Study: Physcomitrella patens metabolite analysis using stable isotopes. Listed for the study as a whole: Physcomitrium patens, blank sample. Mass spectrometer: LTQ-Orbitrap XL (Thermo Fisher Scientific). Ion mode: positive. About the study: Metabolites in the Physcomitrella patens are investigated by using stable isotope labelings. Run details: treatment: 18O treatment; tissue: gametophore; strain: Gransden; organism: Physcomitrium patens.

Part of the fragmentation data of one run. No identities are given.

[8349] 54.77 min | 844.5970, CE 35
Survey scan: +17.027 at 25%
m/z 667.5681|100, 361.4096|100, 666.5532|94, 783.4990|94, 830.2480|74, 616.0375|72, 787.6276|60, 828.6657|55, 665.6478|53, 539.3776|52, 495.8024|47, 734.6363|47, 468.3527|45, 631.4054|43, 718.9252|43, 810.0699|42, 528.2460|37, 789.9575|36, 793.4722|34, 758.6545|33, 801.8323|31, 453.0665|31.

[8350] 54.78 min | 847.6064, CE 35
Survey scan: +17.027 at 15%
m/z 831.3766|100, 668.4650|49, 667.5836|37, 828.6512|26, 786.7515|24, 703.9758|24, 669.0661|19, 747.5421|18, 794.0775|18, 759.6888|17, 761.2704|16, 592.5451|15, 666.1084|13, 364.3085|12, 443.3465|11, 613.4562|11, 362.2180|11, 515.5105|10, 388.2891|10, 656.4871|10, 799.5238|10, 609.0422|10.

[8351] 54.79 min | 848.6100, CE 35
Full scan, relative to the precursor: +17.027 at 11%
m/z 545.3342|100, 832.2941|5, 830.6404|4, 669.5400|4, 813.4152|4, 667.4254|3, 668.7839|3, 831.3093|2.

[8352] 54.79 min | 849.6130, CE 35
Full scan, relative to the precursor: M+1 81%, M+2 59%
m/z 545.3569|100, 546.4708|42.

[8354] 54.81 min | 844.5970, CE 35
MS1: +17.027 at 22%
m/z 666.5107|100, 665.4462|77, 361.2838|74, 362.2964|43, 667.5649|34, 363.3560|18, 810.3721|14, 648.5307|13, 811.4179|10, 647.4404|9, 828.1434|9, 809.7228|7, 287.2955|7, 573.5677|6, 524.3790|6, 269.3223|6, 574.5424|6, 649.4603|5, 829.2064|4, 270.2785|4, 792.5925|3, 359.4102|3.

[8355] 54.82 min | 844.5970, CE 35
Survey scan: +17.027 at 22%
m/z 827.3266|100, 666.2836|56, 828.0920|39, 829.5399|28, 590.6521|27, 332.0631|27, 527.0264|27, 524.2071|26, 671.4963|26, 786.7785|25, 497.2908|25, 717.6579|25, 360.7180|24, 813.4731|21, 662.1915|19, 528.5813|19, 731.8605|19, 274.3011|18, 537.6906|18, 731.0369|17, 408.8066|16, 477.5327|15.

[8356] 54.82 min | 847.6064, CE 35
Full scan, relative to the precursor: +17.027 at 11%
m/z 831.6307|100, 667.6497|69, 363.1757|53, 649.6550|49, 558.4189|40, 829.1312|38, 593.1960|38, 668.5378|30, 361.3967|28, 612.8421|24, 675.3842|23, 787.6216|21, 801.6251|21, 488.5870|21, 634.0062|19, 362.3852|18, 491.4213|17, 544.8114|15, 278.2658|14, 628.6682|13, 327.2762|13, 771.6321|13.

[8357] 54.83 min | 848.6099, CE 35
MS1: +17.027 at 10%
m/z 545.4520|100, 669.5594|7, 831.3142|4, 832.4105|3, 364.3702|3, 569.1587|2, 594.4444|2.

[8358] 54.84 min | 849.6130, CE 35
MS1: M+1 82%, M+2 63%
m/z 545.3495|100, 546.3517|35.

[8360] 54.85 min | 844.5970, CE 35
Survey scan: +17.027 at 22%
m/z 666.4810|100, 665.4698|77, 361.2542|73, 362.2935|43, 667.4716|40, 810.3915|17, 363.3542|17, 648.5025|14, 647.4843|10, 828.1870|9, 573.4914|8, 811.4045|7, 649.5446|6, 574.5898|6, 809.5208|6, 364.2725|6, 287.3509|5, 827.0536|4, 271.3250|4, 359.3143|4, 829.3012|4, 555.6147|4.

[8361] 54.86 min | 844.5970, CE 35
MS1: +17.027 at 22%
m/z 826.8984|100, 827.7540|53, 789.3304|52, 527.5085|47, 829.1370|31, 786.9727|29, 665.4070|25, 525.5344|24, 654.9750|22, 547.2081|21, 479.4324|20, 528.3984|19, 682.5005|18, 360.7486|17, 511.6990|16, 588.6299|15, 684.8015|15, 287.1543|15, 648.4287|15, 540.4500|14, 669.9433|14, 505.3877|14.

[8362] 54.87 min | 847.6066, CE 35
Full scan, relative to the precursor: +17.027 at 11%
m/z 831.3803|100, 632.4883|30, 829.7661|27, 668.5645|27, 667.3926|19, 361.8152|17, 670.4750|15, 740.3071|15, 830.4644|13, 544.8691|13, 787.8644|13, 679.3313|13, 440.1256|12, 815.8807|12, 575.7407|11, 666.2560|11, 407.4905|11, 611.2922|9, 650.3442|9, 437.4427|9, 558.6696|9, 363.2213|8.

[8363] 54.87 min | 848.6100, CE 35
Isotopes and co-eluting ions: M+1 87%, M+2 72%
m/z 545.3683|100, 832.5932|4, 669.5322|4, 594.3548|3, 545.9777|2.

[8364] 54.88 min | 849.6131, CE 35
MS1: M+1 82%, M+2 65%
m/z 545.3490|100, 546.3462|41.

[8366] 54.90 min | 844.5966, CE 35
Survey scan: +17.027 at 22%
m/z 666.4867|100, 665.4761|78, 361.2985|67, 362.2763|47, 667.5794|37, 363.2575|17, 810.3277|15, 648.5743|14, 811.4428|11, 647.5402|10, 574.4067|9, 524.3502|8, 828.0730|7, 829.0765|6, 269.3387|6, 364.3355|5, 809.3035|5, 573.4545|5, 649.5229|5, 827.2892|5, 523.4488|4, 575.5310|3.

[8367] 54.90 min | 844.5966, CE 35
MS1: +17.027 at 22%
m/z 827.8784|100, 518.6907|85, 667.4009|77, 665.2444|60, 744.5834|55, 528.1744|55, 662.5390|52, 661.7183|50, 473.0376|45, 631.4496|44, 565.5165|44, 344.1893|43, 564.8651|41, 829.1904|39, 828.5634|39, 356.4152|37, 612.2308|37, 740.7547|35, 648.7408|32, 715.1951|31, 249.1671|31, 771.7593|27.

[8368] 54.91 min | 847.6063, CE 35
m/z 831.3824|100, 829.7269|49, 811.8514|35, 593.2053|33, 650.7215|33, 362.3450|33, 668.5042|30, 667.6851|23, 815.1447|20, 575.5364|17, 801.3610|17, 816.5440|16, 832.0211|14, 443.6631|13, 748.3117|13, 363.3591|13, 789.7859|11, 812.7603|11, 591.2387|10, 570.4241|10, 553.5341|10, 379.7051|9.

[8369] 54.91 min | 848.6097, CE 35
m/z 545.2827|100, 832.5131|11, 668.6307|4, 830.6662|3, 362.3287|2, 353.6582|2.

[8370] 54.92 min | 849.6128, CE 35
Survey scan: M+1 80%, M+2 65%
m/z 545.3614|100, 546.4157|40, 669.7195|3.

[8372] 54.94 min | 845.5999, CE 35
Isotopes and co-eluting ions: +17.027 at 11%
m/z 667.5214|100, 666.5204|96, 362.3095|72, 361.2318|71, 665.4681|42, 668.5054|40, 363.3741|38, 811.3879|22, 648.4999|16, 810.4021|13, 649.5314|13, 812.3965|12, 364.3444|10, 575.4668|7, 647.4131|7, 545.4174|7, 287.3462|7, 829.2373|6, 827.7570|6, 828.5353|6, 525.2723|5, 365.2903|5.

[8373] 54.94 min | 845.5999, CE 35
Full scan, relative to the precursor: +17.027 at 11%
m/z 827.3164|100, 666.4166|59, 810.5924|58, 589.5218|58, 747.8201|55, 687.3749|54, 567.5743|54, 563.6257|49, 361.3981|39, 527.4709|38, 785.4020|37, 677.0959|32, 590.9250|32, 647.2883|31, 497.6698|30, 718.7554|28, 580.3145|22, 570.5391|22, 401.1466|22, 672.4199|22, 407.4573|22, 786.4262|22.

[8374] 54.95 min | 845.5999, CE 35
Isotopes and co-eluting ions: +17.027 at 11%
m/z 666.5793|100, 827.7812|52, 361.2285|48, 701.3807|29, 648.5497|28, 667.4836|27, 744.4350|22, 659.5433|20, 423.4310|20, 575.4193|20, 811.0482|20, 810.0981|19, 362.3485|18, 581.1455|18, 558.7269|15, 573.6853|15, 604.3242|15, 828.7972|13, 394.1485|12, 590.8084|12, 751.6647|11, 829.6506|11.

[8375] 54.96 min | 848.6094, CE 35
m/z 545.3312|100, 832.5133|7, 831.5276|4, 669.4442|3, 668.4916|3, 667.5429|2, 789.4176|2.

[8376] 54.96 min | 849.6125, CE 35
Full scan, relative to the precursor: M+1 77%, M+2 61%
m/z 545.3081|100, 546.3833|45.

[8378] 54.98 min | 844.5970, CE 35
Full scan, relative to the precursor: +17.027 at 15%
m/z 665.3617|100, 361.2607|79, 666.5483|49, 647.4517|19, 362.2640|17, 809.2195|11, 810.3261|10, 363.3662|8, 573.5342|7, 287.1559|7, 648.5133|6, 523.1174|6, 827.2587|5, 828.1515|4, 359.3412|3, 574.4614|3, 791.4774|2, 524.2746|2, 364.4431|2.

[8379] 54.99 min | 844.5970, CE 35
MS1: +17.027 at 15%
m/z 548.5804|100, 828.7763|95, 815.6405|64, 667.3640|63, 758.7151|56, 757.7302|55, 827.9842|43, 364.3616|40, 299.2617|40, 315.2012|38, 651.4193|38, 528.0712|37, 796.4266|37, 799.5417|34, 500.5654|34, 569.2693|33, 629.7234|32, 666.3360|32, 755.4616|30, 829.9431|29, 457.5211|29, 361.3358|29.

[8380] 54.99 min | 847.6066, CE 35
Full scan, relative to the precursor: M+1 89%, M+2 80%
m/z 831.6216|100, 668.6824|92, 830.9228|80, 667.7332|73, 363.4261|34, 362.1846|28, 616.7278|26, 701.8748|24, 734.7474|22, 612.7117|21, 569.4317|21, 783.9564|21, 559.6181|20, 593.3460|20, 311.1906|20, 364.3399|20, 786.6711|20, 638.0859|18, 779.8632|17, 663.6921|16, 650.8102|16, 644.4445|15.

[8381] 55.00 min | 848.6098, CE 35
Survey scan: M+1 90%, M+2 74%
m/z 545.2863|100, 832.4822|6, 668.9471|4, 830.8826|3, 669.6440|2, 813.0817|2.

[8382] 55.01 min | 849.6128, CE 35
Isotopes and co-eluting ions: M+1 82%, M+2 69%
m/z 545.3452|100, 546.4032|43.

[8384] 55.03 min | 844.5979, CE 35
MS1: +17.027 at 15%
m/z 665.4962|100, 361.2584|64, 666.4758|38, 362.3257|17, 647.5339|12, 809.3647|11, 810.4296|9, 573.4710|8, 363.2324|7, 287.1673|6, 648.5892|6, 828.0509|5, 269.2890|5, 574.5546|3, 359.4275|3, 523.3379|3, 827.2009|3, 271.2789|3, 555.5422|3, 524.3549|3, 826.5643|2, 285.3112|2.

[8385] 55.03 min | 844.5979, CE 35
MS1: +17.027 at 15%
m/z 667.8580|100, 829.3029|83, 666.9850|51, 638.0378|37, 422.1122|36, 776.5425|35, 787.4542|33, 393.3668|31, 715.7812|30, 401.3144|29, 786.7527|28, 516.8563|28, 811.1976|25, 371.0677|25, 646.4808|23, 491.2054|22, 283.0627|22, 588.9002|22, 666.0961|21, 783.9651|20, 303.2310|20, 444.7900|18.

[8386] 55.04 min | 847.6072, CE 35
m/z 668.5357|100, 831.4264|91, 593.2542|73, 667.7367|70, 828.8155|60, 829.7797|43, 633.5998|43, 830.5668|37, 427.2157|30, 685.0672|29, 431.3309|27, 569.4418|26, 825.0508|26, 429.0765|25, 661.5401|25, 517.8663|24, 787.7451|23, 650.5040|22, 515.6114|21, 262.2942|20, 364.6516|19, 445.9178|19.

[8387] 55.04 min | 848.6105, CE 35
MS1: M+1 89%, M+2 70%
m/z 545.4929|100, 832.1677|11, 668.8119|6, 830.8690|5, 785.5216|3, 813.4600|2, 363.2822|2, 594.4729|2.

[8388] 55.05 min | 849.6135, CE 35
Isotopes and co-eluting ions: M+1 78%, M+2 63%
m/z 545.3778|100, 546.4832|36.

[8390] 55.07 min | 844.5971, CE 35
m/z 665.4463|100, 361.2937|61, 666.4451|39, 362.2468|14, 647.4928|13, 809.2239|10, 810.2996|9, 363.3140|9, 573.4966|7, 523.2108|6, 648.4705|6, 827.2304|5, 287.3096|5, 269.2399|5, 828.1682|4, 555.5287|3, 524.4230|3, 359.1861|3, 285.3258|3, 574.4492|3, 591.5549|2, 364.3760|2.

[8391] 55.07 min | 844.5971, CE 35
m/z 362.4308|100, 829.0403|70, 644.6577|36, 607.5583|33, 667.5085|32, 421.3374|31, 800.7593|30, 772.3997|28, 398.4106|27, 827.7829|26, 774.0430|25, 618.2053|25, 587.5920|25, 428.8663|24, 527.5977|23, 784.2880|23, 799.2720|21, 770.0378|19, 281.0980|19, 666.1741|19, 715.7457|19, 783.3270|19.

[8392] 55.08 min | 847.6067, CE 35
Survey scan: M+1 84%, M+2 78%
m/z 831.3693|100, 668.4429|31, 666.7813|24, 361.1338|22, 812.4703|18, 801.3118|14, 787.5499|14, 829.9969|13, 829.1529|13, 671.1436|12, 411.1243|11, 667.6074|11, 657.2722|11, 576.4886|10, 649.6143|9, 364.3692|9, 538.4814|8, 634.9565|7, 548.6840|7, 687.7224|7, 811.8596|6, 506.7702|6.

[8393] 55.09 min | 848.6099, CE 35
m/z 545.3920|100, 832.2820|10, 831.5289|5, 668.2485|4, 830.4835|4, 669.3674|4, 547.2063|3, 789.4297|3, 591.3998|3, 785.6667|3, 613.3377|2, 364.3721|2, 287.7705|2, 594.1627|2.

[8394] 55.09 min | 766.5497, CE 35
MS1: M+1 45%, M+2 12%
m/z 587.5817|100, 569.4062|13, 586.9374|12, 731.2773|8, 748.5434|6, 335.3073|6, 500.6799|4, 309.1982|3, 311.2314|3, 484.2985|3, 503.4757|3, 502.0081|2, 747.6739|2, 749.2505|2.

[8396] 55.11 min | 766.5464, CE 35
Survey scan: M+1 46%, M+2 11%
m/z 587.4543|100, 569.4523|13, 335.3011|5, 731.3843|4, 309.3369|3.

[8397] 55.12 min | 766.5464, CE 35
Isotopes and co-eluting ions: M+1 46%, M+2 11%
m/z 588.4819|100, 587.4709|27, 749.4273|17, 570.5652|13, 500.4222|12, 704.2687|10, 732.4908|8, 502.7403|6, 496.6072|6, 686.3074|5, 501.5311|5, 311.7593|5, 485.3171|5, 750.8815|5, 441.1463|5, 714.4044|4, 700.4798|4, 236.0477|4, 723.6775|4, 545.5820|4, 336.2861|4, 477.2308|4.

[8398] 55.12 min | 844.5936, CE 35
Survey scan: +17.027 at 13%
m/z 371.0166|100, 828.5867|59, 667.7100|58, 800.5824|53, 666.4926|41, 811.4395|41, 830.4260|33, 793.8504|33, 711.4728|25, 337.2899|23, 796.4901|23, 827.6237|21, 814.6353|21, 328.3433|20, 439.3521|20, 649.5452|20, 279.1205|19, 831.5490|18, 682.4147|17, 619.8373|17, 698.3447|17, 797.6213|16.

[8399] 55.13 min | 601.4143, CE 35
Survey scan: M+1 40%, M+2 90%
m/z 509.4066|100, 583.4339|42, 508.4434|16, 582.6364|16, 223.2194|11, 221.1519|9, 581.4466|9, 443.1366|8, 565.3868|5, 209.1952|4, 393.2894|4, 507.2823|4, 364.3019|4, 301.2145|4, 373.4537|4, 247.0694|4, 563.4206|3, 379.3832|3, 417.2835|3, 259.3008|3, 233.1598|3, 287.3245|3.

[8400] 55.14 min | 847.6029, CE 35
m/z 831.4948|100, 829.4284|52, 771.5447|44, 830.7099|40, 787.6160|38, 801.5538|38, 593.3554|33, 362.3306|33, 668.1844|24, 667.4977|20, 361.0828|20, 812.4861|16, 802.6689|15, 473.3456|14, 780.2056|13, 363.4421|13, 665.3716|13, 530.0525|13, 427.9208|12, 273.1882|12, 471.8163|12, 518.5355|11.

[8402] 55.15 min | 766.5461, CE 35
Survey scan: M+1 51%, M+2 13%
m/z 587.4366|100, 569.4416|15, 335.3289|5, 731.3229|4, 309.3286|3.

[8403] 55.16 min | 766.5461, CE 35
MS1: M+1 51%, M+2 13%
m/z 588.5963|100, 587.6791|39, 482.4383|20, 732.4484|15, 500.4773|13, 704.5162|12, 749.6328|11, 485.5922|11, 629.0797|9, 484.4222|9, 723.3920|8, 736.3318|8, 513.3340|8, 502.8714|8, 531.4124|7, 748.8568|7, 722.2316|6, 681.8344|6, 656.3459|6, 325.2738|5, 479.3316|5, 273.2411|5.

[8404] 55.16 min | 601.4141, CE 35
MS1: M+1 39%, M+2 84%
m/z 509.3879|100, 583.4449|39, 508.5664|23, 582.3835|15, 221.1185|12, 581.3842|11, 443.2667|8, 507.4924|6, 565.4871|5, 209.2329|5, 563.4454|4, 495.3990|4, 379.4453|4, 237.2184|4, 377.3218|4, 299.3548|4, 275.2593|4, 233.1534|4, 491.3768|3, 393.4484|3, 359.3414|3, 417.3320|3.

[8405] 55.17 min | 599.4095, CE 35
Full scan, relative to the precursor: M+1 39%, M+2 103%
m/z 507.3685|100, 581.3593|45, 221.1870|14, 563.3618|8, 441.2747|6, 377.3765|6, 364.2640|5, 493.3507|4, 281.2102|4, 489.4866|4, 237.1498|3, 209.1187|3, 233.2040|3, 391.4509|3, 415.3849|3, 401.2856|3, 207.2446|3, 299.1833|3, 373.3680|3, 543.4578|2, 235.1952|2, 359.2200|2.

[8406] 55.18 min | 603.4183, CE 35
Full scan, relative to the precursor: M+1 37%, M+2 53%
m/z 511.3835|100, 585.4404|22, 583.4745|20, 223.1389|14, 510.4194|14, 584.6146|10, 445.3428|7, 497.3906|6, 565.4199|5, 366.2748|5, 379.3060|4, 523.4067|4, 419.3133|4, 393.4174|4, 313.2697|4, 225.2054|3, 283.2657|3, 361.3668|3, 209.1760|3, 582.7524|3, 493.3898|3, 377.1275|3.

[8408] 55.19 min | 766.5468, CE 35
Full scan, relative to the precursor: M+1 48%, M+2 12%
m/z 587.4615|100, 569.5184|14, 731.3582|4, 309.3235|3.

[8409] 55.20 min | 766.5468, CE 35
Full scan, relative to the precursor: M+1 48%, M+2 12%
m/z 588.5063|100, 587.6679|24, 749.5306|17, 570.5336|15, 500.4874|14, 502.4223|10, 485.5886|9, 482.4504|8, 496.4302|8, 732.4694|6, 750.2691|6, 371.2499|6, 501.2613|5, 700.5497|5, 714.3732|5, 335.2900|5, 686.2993|5, 470.7621|4, 497.4906|4, 503.7955|4, 456.0245|4, 515.4261|3.

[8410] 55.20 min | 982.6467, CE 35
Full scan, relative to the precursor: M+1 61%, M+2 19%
m/z 641.3090|100, 337.4055|35, 623.5042|23, 706.5593|11, 549.7161|10, 655.9283|8, 567.5549|8, 529.9637|7, 531.4437|6, 412.1414|5, 479.8939|5, 801.1938|5, 581.1780|4, 583.6434|4, 707.6600|4, 285.3365|4, 697.4626|4, 339.3444|3, 428.4755|3, 785.2211|3, 701.3901|3, 964.0084|3.

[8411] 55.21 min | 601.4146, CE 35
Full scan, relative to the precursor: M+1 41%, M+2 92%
m/z 509.3875|100, 583.4564|38, 508.5695|30, 582.5354|20, 221.2750|12, 581.4079|12, 223.2256|9, 443.3710|9, 507.5073|7, 495.4260|6, 281.2310|5, 565.5228|5, 209.1804|5, 377.3208|5, 379.3828|5, 563.4103|5, 299.2214|4, 273.0914|4, 359.2123|4, 417.2668|3, 364.2787|3, 393.3735|3.

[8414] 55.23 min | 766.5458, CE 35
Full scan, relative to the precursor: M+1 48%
m/z 587.4465|100, 569.4678|13, 335.2773|5, 731.2148|4, 309.3572|3.

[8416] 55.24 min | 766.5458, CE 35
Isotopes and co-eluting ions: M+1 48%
m/z 588.4982|100, 587.6324|23, 502.5889|17, 749.6360|15, 500.4288|14, 750.9579|9, 485.5308|9, 696.5458|7, 570.4700|6, 501.5032|5, 623.9150|5, 601.3069|5, 732.4899|5, 723.0445|5, 482.4193|5, 686.6007|5, 704.3349|4, 519.2482|4, 569.4221|4, 359.1896|4, 746.4440|4, 748.6024|4.

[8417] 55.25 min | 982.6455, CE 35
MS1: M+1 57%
m/z 641.4746|100, 337.3768|35, 623.5366|27, 785.2242|8, 963.9375|7, 549.6783|7, 429.0684|5, 381.3459|5, 767.5441|4, 637.8063|4, 701.6772|4, 525.3800|4, 924.4738|4, 895.8929|4, 705.2404|3, 658.9272|3, 755.8488|3, 886.9633|3, 906.1919|3, 433.5311|3, 367.3294|3, 521.4911|3.

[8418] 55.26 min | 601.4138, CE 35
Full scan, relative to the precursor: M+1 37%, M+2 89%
m/z 509.3831|100, 583.4147|42, 508.6041|27, 582.3680|15, 581.3478|12, 221.2499|11, 223.0920|10, 507.5966|7, 443.3807|6, 565.5099|6, 209.2564|6, 495.5058|5, 281.1804|5, 417.3968|4, 365.4079|4, 207.2404|4, 364.4100|4, 393.4195|4, 377.3223|4, 379.3205|4, 563.3431|4, 419.4302|4.

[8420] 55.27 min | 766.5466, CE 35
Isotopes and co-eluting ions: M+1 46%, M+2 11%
m/z 587.4475|100, 569.4441|14, 335.3198|5, 731.2621|5, 309.3058|3.

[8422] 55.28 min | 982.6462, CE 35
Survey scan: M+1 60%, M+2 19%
m/z 641.5931|100, 337.2443|35, 933.5006|14, 623.4381|13, 499.3921|10, 922.4629|9, 640.9741|7, 764.2454|7, 947.3364|5, 529.5165|5, 503.1014|5, 703.5242|5, 644.2543|4, 531.6544|4, 544.0488|4, 883.6035|4, 767.1674|4, 609.3279|3, 653.6227|3, 376.7277|3, 669.7360|3, 656.3536|3.

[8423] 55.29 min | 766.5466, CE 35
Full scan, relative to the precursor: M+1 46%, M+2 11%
m/z 588.4813|100, 749.6331|42, 500.4232|25, 587.6310|19, 484.3336|19, 570.4904|14, 686.5950|13, 483.4724|11, 501.3487|9, 335.0574|9, 654.6506|8, 476.1304|8, 424.6946|7, 336.3727|7, 306.3260|7, 569.2863|7, 731.4160|6, 517.1580|6, 496.8513|5, 703.2482|5, 647.6450|5, 696.2488|5.

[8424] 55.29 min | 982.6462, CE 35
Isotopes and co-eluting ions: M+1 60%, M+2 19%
m/z 642.5917|100, 641.4538|68, 337.3221|44, 624.6318|30, 338.0001|22, 532.5004|16, 338.8226|15, 940.3607|12, 487.3565|12, 941.6985|12, 657.3132|11, 768.3167|11, 594.6794|10, 649.2839|10, 573.7054|10, 817.8463|9, 406.2979|9, 684.6385|9, 520.5746|9, 629.6004|9, 435.3758|8, 606.7301|8.

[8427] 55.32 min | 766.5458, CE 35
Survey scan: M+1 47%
m/z 587.3717|100, 569.3939|11, 731.4603|8, 502.2512|5, 748.9311|4, 335.3851|4, 500.3687|3, 309.1927|3, 482.4803|3, 747.1135|3, 484.4408|2.

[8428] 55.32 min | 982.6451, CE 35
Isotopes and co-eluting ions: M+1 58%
m/z 641.5505|100, 337.3055|19, 623.6821|14, 785.6088|10, 543.9578|8, 802.5192|6, 463.2234|5, 726.4902|5, 936.8496|5, 908.9634|5, 964.9802|4, 443.3513|4, 725.1288|4, 784.6559|4, 305.3765|4, 946.7751|4, 329.6901|3, 397.1621|3, 803.4772|3, 695.6785|3, 963.5212|2, 361.2627|2.
